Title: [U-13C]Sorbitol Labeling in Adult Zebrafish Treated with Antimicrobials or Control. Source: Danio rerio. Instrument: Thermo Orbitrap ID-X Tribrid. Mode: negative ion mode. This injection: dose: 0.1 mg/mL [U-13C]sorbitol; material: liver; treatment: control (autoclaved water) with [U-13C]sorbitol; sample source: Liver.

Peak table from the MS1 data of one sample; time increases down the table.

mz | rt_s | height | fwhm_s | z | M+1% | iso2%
294.905 | 806 | 9.2e3 | 8 | - | - | -
255.971 | 806 | 7.3e3 | 9 | - | - | -
121.031 | 806 | 4.1e3 | 4 | - | - | -
544.801 | 806 | 3.8e3 | 9 | - | - | -
602.798 | 806 | 3.5e3 | 2 | - | - | -
311.938 | 806 | 3.3e3 | 9 | - | - | -
464.789 | 807 | 3.9e4 | 8 | - | - | -
256.966 | 807 | 1.5e4 | 12 | - | - | -
184.987 | 807 | 1.1e4 | 7 | - | - | -
213.916 | 807 | 9.2e3 | 9 | - | - | -
132.946 | 807 | 8.3e3 | 13 | - | - | -
158.950 | 807 | 6.4e3 | 6 | - | - | -
448.816 | 807 | 5.4e3 | 3 | - | - | -
290.890 | 807 | 5.3e3 | 12 | - | - | -
273.937 | 807 | 5.1e3 | 4 | - | - | -
147.947 | 807 | 4.8e3 | 2 | - | - | -
88.988 | 807 | 4.4e3 | 8 | - | - | -
159.966 | 807 | 4.0e3 | 6 | - | - | -
174.960 | 807 | 1.0e5 | 10 | - | - | -
506.845 | 807 | 2.0e4 | 8 | 1 | 9 | 29
354.943 | 807 | 1.7e4 | 11 | - | - | -
354.925 | 807 | 6.2e3 | 9 | - | - | -
160.993 | 807 | 6.2e3 | 8 | - | - | -
348.846 | 807 | 6.1e3 | 7 | - | - | -
314.981 | 807 | 3.5e3 | 8 | - | - | -
426.833 | 808 | 9.0e4 | 8 | - | - | -
176.961 | 808 | 6.7e4 | 15 | - | - | -
217.005 | 808 | 1.3e4 | 16 | - | - | -
428.831 | 808 | 1.2e4 | 7 | - | - | -
446.823 | 808 | 7.0e3 | 8 | - | - | -
162.939 | 808 | 5.8e3 | 15 | - | - | -
255.974 | 808 | 5.2e3 | 11 | - | - | -
564.841 | 808 | 4.5e3 | 8 | - | - | -
68.996 | 808 | 4.0e3 | 4 | - | - | -
370.902 | 808 | 3.8e3 | 7 | - | - | -
184.985 | 808 | 2.0e4 | 7 | - | - | -
256.947 | 808 | 1.5e4 | 12 | - | - | -
562.766 | 808 | 9.4e3 | 8 | - | - | -
466.787 | 808 | 8.4e3 | 7 | - | - | -
410.846 | 808 | 3.9e3 | 7 | - | - | -
116.035 | 808 | 3.4e3 | 7 | - | - | -
173.423 | 808 | 9.0e3 | 14 | - | - | -
222.941 | 808 | 7.9e3 | 3 | - | - | -
97.977 | 808 | 4.7e3 | 5 | - | - | -
116.935 | 808 | 3.6e3 | 3 | - | - | -
75.009 | 809 | 7.4e3 | 4 | - | - | -
212.919 | 809 | 1.7e4 | 6 | - | - | -
173.424 | 809 | 8.6e3 | 10 | - | - | -
214.918 | 809 | 5.4e3 | 4 | - | - | -
143.022 | 809 | 5.4e3 | 3 | - | - | -
290.892 | 809 | 5.1e3 | 6 | - | - | -
115.040 | 809 | 4.6e3 | 6 | - | - | -
283.266 | 809 | 4.4e3 | 6 | - | - | -
310.882 | 810 | 9.4e3 | 3 | - | - | -
73.029 | 810 | 9.3e3 | 13 | - | - | -
390.875 | 810 | 7.3e3 | 7 | - | - | -
125.900 | 810 | 7.0e3 | 14 | - | - | -
310.880 | 810 | 6.6e3 | 12 | - | - | -
308.900 | 810 | 6.3e3 | 9 | - | - | -
352.925 | 810 | 4.4e3 | 6 | - | - | -
132.947 | 810 | 4.3e3 | 5 | - | - | -
546.793 | 810 | 3.7e3 | 8 | - | - | -
330.871 | 810 | 3.4e3 | 9 | - | - | -
490.871 | 810 | 6.8e3 | 9 | - | - | -
434.948 | 810 | 4.4e3 | 15 | - | - | -
157.013 | 810 | 4.0e3 | 3 | - | - | -
212.959 | 810 | 3.6e3 | 17 | - | - | -
76.979 | 810 | 3.0e3 | 9 | - | - | -
156.956 | 811 | 5.2e3 | 9 | - | - | -
130.088 | 811 | 5.1e3 | 6 | - | - | -
156.974 | 811 | 4.0e3 | 5 | - | - | -
158.971 | 811 | 3.8e3 | 5 | - | - | -
392.938 | 811 | 4.5e3 | 9 | - | - | -
394.891 | 811 | 4.1e3 | 3 | - | - | -
232.893 | 811 | 3.9e3 | 8 | - | - | -
124.040 | 811 | 3.5e3 | 12 | - | - | -
99.007 | 812 | 6.6e3 | 2 | - | - | -
194.939 | 812 | 5.7e3 | 8 | - | - | -
128.035 | 812 | 5.1e3 | 8 | - | - | -
351.925 | 812 | 4.6e3 | 10 | - | - | -
430.849 | 812 | 4.1e3 | 10 | - | - | -
157.062 | 812 | 3.8e3 | 4 | - | - | -
114.020 | 812 | 3.2e3 | 7 | - | - | -
336.971 | 812 | 1.8e4 | 9 | - | - | -
448.815 | 812 | 1.5e4 | 9 | - | - | -
272.926 | 812 | 1.4e4 | 11 | - | - | -
294.963 | 812 | 5.9e3 | 7 | - | - | -
348.837 | 812 | 5.7e3 | 6 | - | - | -
103.041 | 812 | 5.7e3 | 14 | - | - | -
158.950 | 812 | 4.8e3 | 5 | - | - | -
201.027 | 812 | 4.8e3 | 18 | - | - | -
156.928 | 812 | 4.2e3 | 5 | - | - | -
117.020 | 812 | 3.8e3 | 5 | - | - | -
151.043 | 812 | 3.4e3 | 7 | - | - | -
156.950 | 813 | 1.1e4 | 16 | - | - | -
194.937 | 813 | 7.8e3 | 7 | - | - | -
98.956 | 813 | 7.4e3 | 7 | - | - | -
255.235 | 813 | 6.8e3 | 16 | - | - | -
392.893 | 813 | 3.2e4 | 8 | - | - | -
158.995 | 813 | 2.7e4 | 3 | - | - | -
